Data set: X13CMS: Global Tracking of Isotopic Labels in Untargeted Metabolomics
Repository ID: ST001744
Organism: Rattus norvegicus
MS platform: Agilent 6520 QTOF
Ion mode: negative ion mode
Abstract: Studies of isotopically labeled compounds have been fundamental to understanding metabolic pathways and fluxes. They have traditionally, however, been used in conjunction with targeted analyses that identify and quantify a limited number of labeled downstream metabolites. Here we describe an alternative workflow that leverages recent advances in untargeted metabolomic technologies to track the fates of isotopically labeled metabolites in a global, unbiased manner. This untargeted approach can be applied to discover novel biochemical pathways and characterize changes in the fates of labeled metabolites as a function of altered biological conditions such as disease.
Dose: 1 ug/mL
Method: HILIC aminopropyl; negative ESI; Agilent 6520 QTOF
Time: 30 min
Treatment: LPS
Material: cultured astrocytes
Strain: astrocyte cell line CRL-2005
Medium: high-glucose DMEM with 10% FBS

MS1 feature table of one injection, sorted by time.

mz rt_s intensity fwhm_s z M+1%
826.520 115 3.3e3 30 - -
532.303 115 3.3e3 5 - -
721.437 115 2.9e3 14 - -
908.533 115 2.4e3 10 - -
83.025 116 8.2e3 63 - -
564.405 116 7.5e3 18 1 42
133.000 116 2.3e3 13 - -
145.051 117 9.0e3 46 - -
730.405 117 4.9e3 17 - -
714.401 117 4.6e3 15 - -
401.319 117 4.4e3 33 - -
431.327 117 4.0e3 30 - -
585.495 117 2.9e3 28 - -
230.987 117 2.6e3 48 - -
642.566 117 2.4e3 16 - -
379.246 118 6.7e3 34 1 29
333.112 118 4.5e3 14 - -
279.227 118 4.3e3 29 - -
75.962 118 3.0e3 38 - -
267.230 118 3.0e3 22 - -
174.058 118 2.6e3 20 - -
98.025 119 5.5e3 10 - -
481.294 119 4.6e3 8 - -
420.321 119 2.6e3 8 - -
78.968 120 8.6e3 62 - -
234.077 120 5.5e3 53 - -
244.983 120 4.7e3 54 - -
90.024 120 4.3e3 65 - -
420.314 120 2.7e3 13 - -
373.289 120 2.4e3 34 - -
242.212 120 2.4e3 17 - -
74.025 121 7.6e3 67 - -
464.306 121 3.6e3 18 - -
254.218 121 3.0e3 25 - -
294.981 121 2.9e3 71 - -
481.302 122 5.7e3 11 - -
154.060 122 3.5e3 51 - -
265.136 122 3.2e3 8 - -
250.074 122 2.7e3 49 - -
136.989 122 2.5e3 37 - -
